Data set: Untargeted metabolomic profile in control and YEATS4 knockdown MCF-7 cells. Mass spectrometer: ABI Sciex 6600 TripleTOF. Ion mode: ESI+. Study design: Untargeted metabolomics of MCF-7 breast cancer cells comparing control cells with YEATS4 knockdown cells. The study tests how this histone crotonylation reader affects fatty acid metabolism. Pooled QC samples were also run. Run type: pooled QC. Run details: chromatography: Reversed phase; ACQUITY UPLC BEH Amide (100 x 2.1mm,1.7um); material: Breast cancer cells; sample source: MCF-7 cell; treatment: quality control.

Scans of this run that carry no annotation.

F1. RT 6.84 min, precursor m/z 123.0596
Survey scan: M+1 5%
> 50 %: [80.0531]
15–50 %: [78.0365; 123.0584]
≤ 15 %: [53.0401; 96.0472]

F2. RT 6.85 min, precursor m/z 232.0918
> 50 %: [70.0672; 80.0531; 97.0304; 136.0676; 186.0872; 204.0985]
15–50 %: [78.0340; 121.0524; 148.0686; 149.0724; 162.0815; 173.0757; 214.0797; 232.0923]

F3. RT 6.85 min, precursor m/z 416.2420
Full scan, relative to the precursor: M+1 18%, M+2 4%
> 50 %: [70.0661; 255.1600]
15–50 %: [140.0853; 158.1003; 175.1211; 212.1450; 312.1770; 398.2355; 399.2149]
≤ 15 %: [85.1021; 155.0842; 272.1887; 369.1919; 374.2125]

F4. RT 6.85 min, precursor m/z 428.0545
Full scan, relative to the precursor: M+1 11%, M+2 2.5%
> 50 %: [136.0659]
≤ 15 %: [123.0599; 348.0809; 399.2205; 416.2462]

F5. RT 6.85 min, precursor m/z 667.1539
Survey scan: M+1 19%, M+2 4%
> 50 %: [136.0659; 428.0558; 429.0596; 430.0616; 431.0501; 526.0823; 527.0949; 545.0951]
15–50 %: [137.0661; 232.0966; 233.0975; 447.1225; 525.0674; 544.0916]

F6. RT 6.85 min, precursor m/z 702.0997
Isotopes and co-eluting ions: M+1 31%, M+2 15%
> 50 %: [466.0067; 580.0543]
15–50 %: [250.1006; 450.0395; 562.0374; 564.0849]
≤ 15 %: [232.0880; 296.9645; 312.9423; 314.9692; 330.9500; 392.9916; 408.9725; 546.0569]

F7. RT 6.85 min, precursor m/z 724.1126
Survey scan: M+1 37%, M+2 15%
> 50 %: [602.0637]
15–50 %: [136.0659; 250.1006; 466.0037; 488.0098; 580.0374; 584.0518]
≤ 15 %: [46.9698; 97.0304; 178.0737; 232.1008; 504.0821; 562.0341; 564.0616]

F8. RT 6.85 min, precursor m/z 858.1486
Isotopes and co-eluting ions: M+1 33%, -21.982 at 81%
> 50 %: [564.0682]
15–50 %: [686.1212]
≤ 15 %: [136.0676; 314.9742; 348.0809; 450.0395; 542.1101; 546.0734; 584.0247; 602.0637; 664.1537; 718.0807; 724.1265; 736.1034]

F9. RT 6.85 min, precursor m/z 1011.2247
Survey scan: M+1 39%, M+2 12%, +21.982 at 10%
> 50 %: [664.1429]
≤ 15 %: [524.0792; 542.0839]

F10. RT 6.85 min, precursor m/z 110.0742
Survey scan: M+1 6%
> 50 %: [56.0509]
15–50 %: [66.0344; 81.0483; 82.0534; 83.0660; 93.0478]
≤ 15 %: [41.0429; 42.0420; 43.0421; 44.0604; 45.0661; 46.0373; 47.0459; 50.0438]

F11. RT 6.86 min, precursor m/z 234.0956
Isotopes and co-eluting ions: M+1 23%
> 50 %: [123.0584]
≤ 15 %: [56.0509; 80.0531; 83.0379; 84.0462; 106.0316]

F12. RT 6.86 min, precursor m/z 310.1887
> 50 %: [70.0672; 213.1328]
15–50 %: [78.0191; 84.0475; 98.0645; 116.0747; 126.0588]
≤ 15 %: [76.0223; 118.0163; 123.0568; 130.0536; 146.0100; 164.0250; 167.1227]

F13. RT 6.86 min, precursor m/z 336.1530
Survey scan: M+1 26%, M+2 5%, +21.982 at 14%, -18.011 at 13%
> 50 %: [126.0572]
15–50 %: [84.0462; 133.0630]
≤ 15 %: [70.0649; 87.0579; 98.9865; 138.0600; 144.0687; 168.0724; 181.0643; 204.0884]

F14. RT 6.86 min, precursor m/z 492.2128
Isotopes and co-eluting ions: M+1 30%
> 50 %: [85.0308; 115.0399; 126.0556; 133.0630; 163.0653; 295.1122]
15–50 %: [69.0347; 73.0294; 84.0527; 97.0332; 98.9851; 127.0437; 145.0538; 259.0992]

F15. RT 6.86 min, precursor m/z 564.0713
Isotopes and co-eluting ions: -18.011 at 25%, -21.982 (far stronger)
> 50 %: [450.0276]
15–50 %: [200.9385; 250.1029; 296.9693; 314.9767]
≤ 15 %: [216.9950; 546.0734; 564.0782]

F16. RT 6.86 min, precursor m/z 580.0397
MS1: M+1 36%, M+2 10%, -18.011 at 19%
> 50 %: [466.0007]
15–50 %: [312.9298; 450.0395]
≤ 15 %: [136.0725; 216.9950; 232.9581; 248.7268; 250.1073; 296.9645; 330.9424; 350.0134; 386.0409; 408.0409; 562.0240]

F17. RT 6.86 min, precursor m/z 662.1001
> 50 %: [123.0599; 136.0676; 466.0128; 522.0607; 550.6544]
15–50 %: [124.0675; 264.8129; 386.1679; 415.0371; 425.0575; 426.0403; 428.0646; 442.0672; 445.3769]

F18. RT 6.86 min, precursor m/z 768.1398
> 50 %: [261.1346; 428.0500; 450.0365; 646.0682]
15–50 %: [136.0643; 532.0333; 564.0749; 628.0491]
≤ 15 %: [159.0595; 232.0944; 250.1029; 296.9645; 341.1050; 546.0635]

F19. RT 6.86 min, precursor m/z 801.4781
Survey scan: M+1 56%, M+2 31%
> 50 %: [801.4787]
≤ 15 %: [134.0635; 157.8989; 232.0966; 261.1368; 277.9434; 281.9619; 290.0450; 428.0471; 532.0398; 628.0632; 646.0682; 768.1493; 768.4259]

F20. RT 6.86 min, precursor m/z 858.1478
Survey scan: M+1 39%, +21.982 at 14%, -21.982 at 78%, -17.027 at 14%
> 50 %: [564.0782]
15–50 %: [686.1285; 801.4827]
≤ 15 %: [232.0901; 348.0862; 349.0859; 450.0425; 546.0536; 584.9964; 622.0480; 700.0770; 718.0732; 736.0843]

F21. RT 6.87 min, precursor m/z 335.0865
> 50 %: [98.9880]
15–50 %: [109.0338]
≤ 15 %: [81.0369; 85.0348; 123.0584; 127.0422; 163.0636; 173.0278; 261.0439]

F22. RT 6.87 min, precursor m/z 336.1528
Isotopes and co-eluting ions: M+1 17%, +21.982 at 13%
> 50 %: [84.0463; 126.0573]
15–50 %: [98.9866; 133.0648]
≤ 15 %: [87.0554; 109.0323; 138.0601; 144.0688; 168.0670; 204.0926]

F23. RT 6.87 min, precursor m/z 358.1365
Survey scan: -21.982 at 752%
> 50 %: [123.0553; 126.0573; 143.0332; 243.1050]
15–50 %: [84.0450; 133.0631; 314.1444; 341.1001]
≤ 15 %: [74.0249; 98.9852; 115.0384; 144.0738; 165.0671; 204.0966]

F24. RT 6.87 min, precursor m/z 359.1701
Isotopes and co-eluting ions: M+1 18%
> 50 %: [70.0661]
15–50 %: [123.0569; 244.1030]
≤ 15 %: [44.0511; 88.0785; 102.0568; 115.0927; 124.0598; 133.0615; 143.0366; 147.1177; 199.1200; 227.0798; 262.1122]

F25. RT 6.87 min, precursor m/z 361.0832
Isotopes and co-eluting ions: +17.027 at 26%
> 50 %: [123.0584; 136.0644]
15–50 %: [58.0700; 212.0448; 214.0202; 240.0404]
≤ 15 %: [70.0685; 111.0786; 140.0222; 143.0349; 148.0721; 194.0325; 211.0800; 315.1391]

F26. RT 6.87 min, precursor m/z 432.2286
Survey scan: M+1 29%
> 50 %: [70.0673; 84.0811; 86.0969; 129.1082; 147.1160; 171.0830; 226.1257; 240.0426; 262.1463; 285.1308; 317.2007; 432.2300]
15–50 %: [115.0791; 116.0717]

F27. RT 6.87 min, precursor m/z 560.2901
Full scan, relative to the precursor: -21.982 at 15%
> 50 %: [560.2899]
15–50 %: [136.0627]
≤ 15 %: [70.0685; 77.8914; 90.0160; 130.9576; 169.1017; 187.0914; 255.1198; 348.0890; 406.0280; 413.2384; 428.0474; 431.2488]

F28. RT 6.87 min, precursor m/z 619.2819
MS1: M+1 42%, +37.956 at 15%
> 50 %: [316.1303; 387.1657]
15–50 %: [171.1216]
≤ 15 %: [44.0427; 46.0374; 49.0556; 62.0192; 74.0708; 103.0487; 123.0569; 473.2035; 486.2607; 560.2999; 575.2718]

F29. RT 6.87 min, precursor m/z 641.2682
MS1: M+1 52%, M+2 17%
> 50 %: [641.2694]
15–50 %: [387.1657]
≤ 15 %: [52.9409; 86.9060; 97.0332; 132.0890; 133.0664; 157.0806; 177.0476; 192.1207; 466.0070; 467.0057; 508.2180; 563.0277]

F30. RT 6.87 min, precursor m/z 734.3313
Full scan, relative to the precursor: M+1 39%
> 50 %: [129.1018; 244.1360; 336.1451; 362.1458; 373.1885; 585.2755; 605.2891; 641.2516]
15–50 %: [86.1021; 106.0722; 167.2009; 174.8962; 184.0760; 186.0797]

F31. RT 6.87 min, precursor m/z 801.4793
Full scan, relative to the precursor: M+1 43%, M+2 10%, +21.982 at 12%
> 50 %: [801.4832]
≤ 15 %: [83.8956; 89.9054; 116.0914; 168.8550; 182.1439; 191.9026; 199.9041; 202.0958; 213.0939; 231.2005; 413.2213; 654.4185; 734.3243]

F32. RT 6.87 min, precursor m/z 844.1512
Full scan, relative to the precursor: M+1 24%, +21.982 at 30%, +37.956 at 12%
> 50 %: [801.4752]
15–50 %: [704.0953]
≤ 15 %: [317.0180; 428.0590; 454.0676; 497.1771; 524.0795; 550.0712; 568.1179; 606.1019; 608.0583; 672.1314; 722.1089; 844.1424]

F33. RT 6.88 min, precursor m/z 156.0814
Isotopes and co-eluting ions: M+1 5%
> 50 %: [83.0635; 110.0767]
15–50 %: [82.0548; 93.0479]
≤ 15 %: [56.0530; 68.0516; 81.0496; 95.0623]

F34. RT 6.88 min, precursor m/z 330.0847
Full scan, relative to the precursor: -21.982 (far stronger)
> 50 %: [110.0737]
15–50 %: [82.0548; 83.0635; 93.0479; 285.0596]
≤ 15 %: [56.0509; 66.0378; 70.0720; 81.0483; 111.0594; 201.0383; 255.0524; 312.0729; 313.0618]

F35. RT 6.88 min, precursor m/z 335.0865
> 50 %: [98.9866]
15–50 %: [109.0323]
≤ 15 %: [81.0344; 127.0406; 163.0636; 173.0259; 261.0462]

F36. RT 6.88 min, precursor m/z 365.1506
> 50 %: [98.9866]
15–50 %: [216.0956]
≤ 15 %: [56.0519; 76.0212; 80.9775; 85.0296; 102.0625; 109.0352; 114.0547; 123.0615; 130.0505; 132.0728; 136.0677; 173.0259]

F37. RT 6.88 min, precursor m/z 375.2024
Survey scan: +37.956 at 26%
> 50 %: [84.0824; 102.0582; 129.1050; 147.1211; 375.2003]
15–50 %: [46.0679; 100.0437; 130.0921; 136.0677; 157.1035; 159.0879; 187.0779; 216.0956; 258.1546]

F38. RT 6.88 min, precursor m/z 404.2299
> 50 %: [129.1098; 147.1143; 240.0949; 258.1569; 404.2289]
15–50 %: [70.0673; 84.0836; 101.0739; 102.0596; 105.0687; 130.0889; 221.1031; 257.1778; 387.2017]

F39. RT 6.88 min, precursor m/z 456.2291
> 50 %: [70.0661; 123.0553; 227.1074; 230.1226; 341.1624]
15–50 %: [97.0304; 124.0645; 130.0505; 195.0753; 196.0698; 199.1160; 212.1104; 213.1001; 342.1339]

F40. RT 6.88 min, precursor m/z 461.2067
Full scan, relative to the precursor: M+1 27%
> 50 %: [104.1086; 258.1185]
≤ 15 %: [60.0485; 123.0553; 129.1034; 130.1098; 183.0840; 184.0836; 217.1463; 226.1278; 227.1180; 310.1716; 313.1762; 328.1872]

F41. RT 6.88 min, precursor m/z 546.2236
> 50 %: [104.1086; 204.0966]
15–50 %: [70.0685; 126.0573; 139.8160; 147.0819; 186.0797; 222.1136; 258.1207; 384.1630; 392.0507; 448.9731; 450.0308; 528.2090]

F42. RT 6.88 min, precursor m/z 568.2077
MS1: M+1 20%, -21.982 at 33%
> 50 %: [568.2150]
≤ 15 %: [177.0401; 231.0531; 243.0524; 259.0518; 306.0889; 324.7262; 336.0704; 421.1005; 439.0910; 489.9120; 493.1180; 546.0474; 550.1569]

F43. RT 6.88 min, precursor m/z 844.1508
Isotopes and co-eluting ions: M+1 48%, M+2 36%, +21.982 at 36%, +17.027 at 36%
> 50 %: [568.2083; 672.1387; 704.0879; 722.1127]
15–50 %: [54.9224; 67.1008; 136.0660; 144.9946; 428.0561; 524.0699; 550.0678; 590.0417; 690.7382; 844.1506]

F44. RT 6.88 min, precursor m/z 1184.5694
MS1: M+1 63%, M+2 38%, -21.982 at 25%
> 50 %: [1184.5696]
≤ 15 %: [57.9116; 77.0231; 165.1935; 192.9026; 219.0828; 225.2221; 274.3005; 336.9082; 348.0943; 608.0583; 618.2266; 664.1505; 844.4241]

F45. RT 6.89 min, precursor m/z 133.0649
> 50 %: [74.0297]
15–50 %: [40.9727; 42.0420; 43.9411; 44.0511; 44.9275; 46.0288; 46.9332; 47.9175; 50.9366; 69.0545; 70.0331; 72.0814; 91.0563]

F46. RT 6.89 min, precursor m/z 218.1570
> 50 %: [84.0823]
15–50 %: [130.0905]
≤ 15 %: [44.0501; 46.0679; 56.0509; 74.0236; 85.0295; 98.1048; 110.0619; 129.1033; 145.0792]

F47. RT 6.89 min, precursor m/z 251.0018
> 50 %: [158.9567]
15–50 %: [84.0462; 114.0562; 130.0536; 196.9661; 223.9793]
≤ 15 %: [57.0336; 59.0561; 98.0645; 102.0539; 123.0599; 124.0801; 128.0786; 152.0799]

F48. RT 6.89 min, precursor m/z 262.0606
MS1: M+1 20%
> 50 %: [184.9693]
15–50 %: [86.0968]
≤ 15 %: [43.0559; 60.0561; 70.0661; 71.0755; 84.0462; 88.0429; 130.0552; 139.0907; 142.0382; 158.9549; 166.9628; 244.0524]

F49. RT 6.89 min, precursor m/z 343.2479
> 50 %: [72.0826]
15–50 %: [70.0649; 84.0849; 97.0304; 98.0325; 123.0599; 136.0708; 175.1229]
≤ 15 %: [161.9044; 184.9827; 200.9385; 240.2406; 245.1205; 246.1315]

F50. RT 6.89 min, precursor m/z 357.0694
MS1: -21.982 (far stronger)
> 50 %: [176.9989; 195.0065; 357.0687]
15–50 %: [72.0790; 97.0415; 98.1076; 99.9410; 110.0737; 116.0565; 123.0584; 128.0802; 184.0778; 203.0678; 265.0279]

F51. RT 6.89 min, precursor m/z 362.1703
> 50 %: [72.0837; 123.0568; 136.0659; 183.1162]
15–50 %: [84.0475; 85.0853; 86.0955; 88.0402; 97.0304; 98.9907; 124.0597; 201.1298; 245.0788; 267.0037]

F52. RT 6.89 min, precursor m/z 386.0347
> 50 %: [70.0637; 134.0310; 136.0643; 136.9345; 175.1248; 212.0693; 255.1555; 326.0112]
15–50 %: [58.9978; 72.0826; 88.0244; 97.0332; 104.8958; 111.9988]

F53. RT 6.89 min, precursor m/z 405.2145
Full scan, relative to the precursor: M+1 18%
> 50 %: [102.0581; 129.1049; 130.0905; 147.1159; 405.2154]
15–50 %: [84.0810; 240.1404; 241.0931; 258.1522; 276.1632; 387.1987]
≤ 15 %: [112.0404; 199.0802; 369.1919]

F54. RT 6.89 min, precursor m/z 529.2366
> 50 %: [180.0936]
15–50 %: [97.0345; 123.0552; 129.1065; 182.0603; 258.1522; 405.2211]
≤ 15 %: [84.0849; 102.0610; 130.0889; 136.0659; 147.1176; 199.0742; 357.0767]

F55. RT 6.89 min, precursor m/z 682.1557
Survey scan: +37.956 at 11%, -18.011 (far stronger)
> 50 %: [530.0643; 665.1284]
15–50 %: [97.0304; 180.0936; 348.0862; 416.0312]
≤ 15 %: [136.0708; 166.0525; 182.0338; 194.0892; 232.0837; 250.1006; 318.0471; 428.0529]

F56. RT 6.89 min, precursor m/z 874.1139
> 50 %: [734.0496; 752.0545]
15–50 %: [232.0880; 562.0240; 580.0475; 665.1356]
≤ 15 %: [87.9848; 92.0851; 104.0569; 204.0844; 514.4017; 530.0675; 534.7468; 807.8971]

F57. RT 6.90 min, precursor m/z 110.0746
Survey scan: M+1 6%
> 50 %: [56.0519; 83.0609]
15–50 %: [66.0367; 81.0483; 82.0560; 93.0478]
≤ 15 %: [40.0354; 41.0177; 44.0380; 45.0491; 54.0272; 55.0464; 92.0244; 104.9390]

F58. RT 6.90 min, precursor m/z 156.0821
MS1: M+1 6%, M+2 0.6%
> 50 %: [83.0622; 110.0751]
15–50 %: [82.0547; 93.0465]
≤ 15 %: [56.0498; 68.0504; 81.0470; 95.0622]

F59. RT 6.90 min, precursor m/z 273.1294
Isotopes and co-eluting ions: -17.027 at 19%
> 50 %: [83.0609; 93.0465; 110.0707]
15–50 %: [70.0649; 81.0445; 82.0534; 98.0366]
≤ 15 %: [56.0530; 66.0332; 84.0836; 95.0664; 116.0792; 123.0615; 158.0649]

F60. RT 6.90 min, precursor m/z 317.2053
> 50 %: [147.0852]
15–50 %: [46.0650; 70.0661; 115.0911; 119.0905; 140.0919; 172.1138; 173.0942; 213.1041; 230.1267; 260.1794; 282.1649]
≤ 15 %: [49.0664; 63.0739]

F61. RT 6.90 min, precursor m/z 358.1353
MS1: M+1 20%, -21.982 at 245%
> 50 %: [123.0568; 143.0331; 243.1005; 358.1317]
15–50 %: [198.1295; 225.0955; 238.0868; 259.1693; 271.1301; 285.1093; 313.1114; 314.1442; 317.2055; 341.1076]

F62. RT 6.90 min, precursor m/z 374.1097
> 50 %: [70.0672; 123.0584; 136.0643]
15–50 %: [102.0581; 124.0613; 181.1078; 209.1121; 226.0897; 243.1092; 285.1781; 335.9929; 358.1450]
≤ 15 %: [46.0650; 52.9531]

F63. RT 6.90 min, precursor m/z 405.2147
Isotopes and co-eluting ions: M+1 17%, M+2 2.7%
> 50 %: [84.0836; 102.0567; 129.1049; 130.0921; 147.1159; 258.1544; 405.2154]
15–50 %: [112.0404; 240.1448; 241.0887; 276.1703; 387.2014]
≤ 15 %: [199.0742; 213.0938]

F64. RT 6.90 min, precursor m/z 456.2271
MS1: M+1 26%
> 50 %: [227.1072; 341.1570; 405.2154]
15–50 %: [70.0672; 84.0810; 130.0921; 199.1199; 212.1123; 213.0938; 230.1267; 240.1383; 258.1522; 359.1697; 456.2321]

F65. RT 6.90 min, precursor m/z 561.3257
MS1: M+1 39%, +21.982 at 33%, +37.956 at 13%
> 50 %: [407.2435]
15–50 %: [127.0897; 155.0825; 252.1406; 310.1863; 349.1988; 561.3213]
≤ 15 %: [70.0672; 199.1159; 213.1328; 446.2641; 483.1786; 543.1282; 544.1178]

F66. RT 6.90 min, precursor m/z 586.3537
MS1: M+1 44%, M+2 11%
> 50 %: [586.3602]
≤ 15 %: [70.0637; 72.0837; 115.0896; 169.1418; 184.0950; 191.9200; 285.1829; 387.1655; 407.2350; 472.3048; 481.3238; 561.3246; 568.3386]

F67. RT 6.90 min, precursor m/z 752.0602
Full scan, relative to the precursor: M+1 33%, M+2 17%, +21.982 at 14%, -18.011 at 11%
> 50 %: [428.0558; 524.0824]
15–50 %: [542.0938]
≤ 15 %: [136.0659; 232.0944; 348.0888]

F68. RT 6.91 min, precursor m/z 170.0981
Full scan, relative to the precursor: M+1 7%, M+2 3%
> 50 %: [83.0622; 96.0706; 124.0910]
15–50 %: [97.0775; 109.0821]
≤ 15 %: [56.0509; 67.0443; 68.0515; 81.0483; 95.0650; 125.0761]

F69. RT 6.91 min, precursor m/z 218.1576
> 50 %: [84.0836]
15–50 %: [46.0659; 124.0910; 130.0872; 145.0792]
≤ 15 %: [44.0529; 56.0498; 83.0635; 85.0308; 93.0519; 95.0663; 96.0734; 129.1033; 172.0972]

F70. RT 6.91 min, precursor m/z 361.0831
> 50 %: [123.0599; 136.0659; 175.1248; 214.0303]
15–50 %: [60.0800; 84.0836; 96.0459; 97.0262; 112.0925; 120.0863; 122.0750; 184.0778; 194.0441; 240.0337]

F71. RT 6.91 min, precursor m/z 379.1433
> 50 %: [130.0552; 148.0498]
15–50 %: [60.0463; 72.0814; 76.0248; 84.0449; 85.0166; 87.0973; 126.0572; 136.0430; 147.0852; 215.0781; 232.1030; 233.0653]

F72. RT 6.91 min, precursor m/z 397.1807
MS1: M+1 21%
> 50 %: [100.0773]
≤ 15 %: [70.0661; 72.0503; 136.0659; 250.0962; 300.1650]

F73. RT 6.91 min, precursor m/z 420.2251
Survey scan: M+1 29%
> 50 %: [97.0318; 100.0816; 129.1065; 204.1406; 216.1202; 291.1757]
15–50 %: [84.0836; 101.1049; 147.1210; 173.1109; 179.0521; 186.1333; 199.0802; 227.0797]

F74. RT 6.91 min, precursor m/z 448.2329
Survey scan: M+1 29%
> 50 %: [115.0896; 140.0869; 286.1544; 302.1624; 354.1614; 361.1941; 400.2123; 430.2218]
15–50 %: [57.0729; 70.0684; 97.0262; 112.0925; 130.0584; 215.1214]

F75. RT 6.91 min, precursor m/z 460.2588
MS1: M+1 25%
> 50 %: [129.1065; 216.1429]
15–50 %: [309.1698; 327.1846; 460.2603]
≤ 15 %: [84.0836; 116.0717; 198.1295; 244.1731; 267.1484; 345.1870; 363.2000; 448.2375]

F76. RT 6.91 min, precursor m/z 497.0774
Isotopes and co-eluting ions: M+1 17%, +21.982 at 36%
> 50 %: [97.0318]
15–50 %: [460.2573]
≤ 15 %: [84.0874; 98.9851; 129.1033; 136.0610; 173.0203; 213.0240; 216.1429; 227.0648; 309.1698; 325.0451; 327.1846; 450.0216]

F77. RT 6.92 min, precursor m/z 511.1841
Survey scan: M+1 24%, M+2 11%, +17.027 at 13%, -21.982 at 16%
> 50 %: [511.1810]
≤ 15 %: [97.0304; 123.0568; 136.0708; 137.0760; 173.0868; 177.0344; 204.0824; 213.0117; 215.0060; 217.1296; 365.1283; 451.0209; 493.2425]

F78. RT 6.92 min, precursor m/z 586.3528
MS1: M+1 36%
> 50 %: [586.3500]
≤ 15 %: [70.0649; 72.0849; 74.0587; 86.1020; 133.0598; 169.1381; 231.1213; 405.1984; 441.2668; 472.0146; 472.2834; 511.1874; 568.0471]

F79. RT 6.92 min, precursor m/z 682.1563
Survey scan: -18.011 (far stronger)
> 50 %: [665.1283]
15–50 %: [348.0783; 530.0642; 586.3568]
≤ 15 %: [97.0276; 97.9031; 114.9208; 136.0741; 145.1096; 232.0816; 250.1006; 285.1710; 318.0495; 455.2720]

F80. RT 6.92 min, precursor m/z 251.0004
> 50 %: [158.9567; 223.9856]
15–50 %: [84.0488; 114.0576; 130.0600; 196.9838]
≤ 15 %: [59.0540; 60.9700; 86.0629; 170.0898; 176.9727; 188.0999; 242.1766; 245.0325]

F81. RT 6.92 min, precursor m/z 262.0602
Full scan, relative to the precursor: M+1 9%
> 50 %: [184.9731]
15–50 %: [86.0994]
≤ 15 %: [46.0631; 60.0811; 70.0684; 71.0755; 76.0407; 80.0531; 84.0501; 88.0402; 130.0552; 158.9549; 166.9610; 202.9857]

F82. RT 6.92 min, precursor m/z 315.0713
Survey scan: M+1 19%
> 50 %: [97.0304]
15–50 %: [70.0661]
≤ 15 %: [75.0586; 84.0836; 86.0968; 96.0459; 98.0505; 114.0607; 182.0508; 184.9789; 187.1162; 257.0807]

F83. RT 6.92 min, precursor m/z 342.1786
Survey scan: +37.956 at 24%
> 50 %: [97.0318]
≤ 15 %: [113.0363]

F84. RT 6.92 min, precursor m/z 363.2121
> 50 %: [97.0318]
15–50 %: [136.0626; 262.1552]
≤ 15 %: [70.0684; 112.0464; 113.0378; 129.1017; 136.9361; 190.9478; 227.1220; 244.1468; 247.0982; 248.0822; 363.2108]

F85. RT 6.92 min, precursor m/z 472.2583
> 50 %: [129.1033]
15–50 %: [472.2528]
≤ 15 %: [70.0661; 84.0823; 102.0553; 123.0599; 130.0520; 136.0659; 170.0275; 186.1313; 229.0939; 240.1470; 244.1731; 262.1575]

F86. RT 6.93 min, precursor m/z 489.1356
> 50 %: [264.0473]
15–50 %: [184.0797; 360.0758]
≤ 15 %: [226.0918; 280.1125; 378.0856]

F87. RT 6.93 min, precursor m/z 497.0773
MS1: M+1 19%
> 50 %: [97.0304]
15–50 %: [264.0496]
≤ 15 %: [98.9851; 113.0408; 123.0599; 136.0676; 173.0295; 184.0835; 213.0240; 227.0733; 325.0527; 360.0652; 378.0911; 428.0587]

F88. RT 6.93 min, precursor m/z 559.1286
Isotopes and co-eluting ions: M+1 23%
> 50 %: [348.0835]
15–50 %: [136.0643]

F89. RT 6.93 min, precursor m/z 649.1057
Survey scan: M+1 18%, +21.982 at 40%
> 50 %: [97.0304; 325.0553]
15–50 %: [213.0240; 348.0835]
≤ 15 %: [136.0643; 195.0144; 214.8061; 227.0754]

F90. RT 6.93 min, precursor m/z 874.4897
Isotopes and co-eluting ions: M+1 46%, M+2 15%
> 50 %: [874.4822]
≤ 15 %: [77.8727; 97.0276; 122.0750; 130.1434; 325.0477; 524.0630; 542.0773; 664.1573; 734.0305; 735.0704; 752.0506; 856.4728; 871.8120]

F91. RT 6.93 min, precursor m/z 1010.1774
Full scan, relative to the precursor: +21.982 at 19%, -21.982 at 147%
> 50 %: [564.0715; 686.1248; 874.4780]
15–50 %: [546.0536]
≤ 15 %: [197.7993; 219.1034; 232.0880; 348.0809; 450.0276; 639.0004; 664.1501; 870.0991; 888.1415; 910.0836]
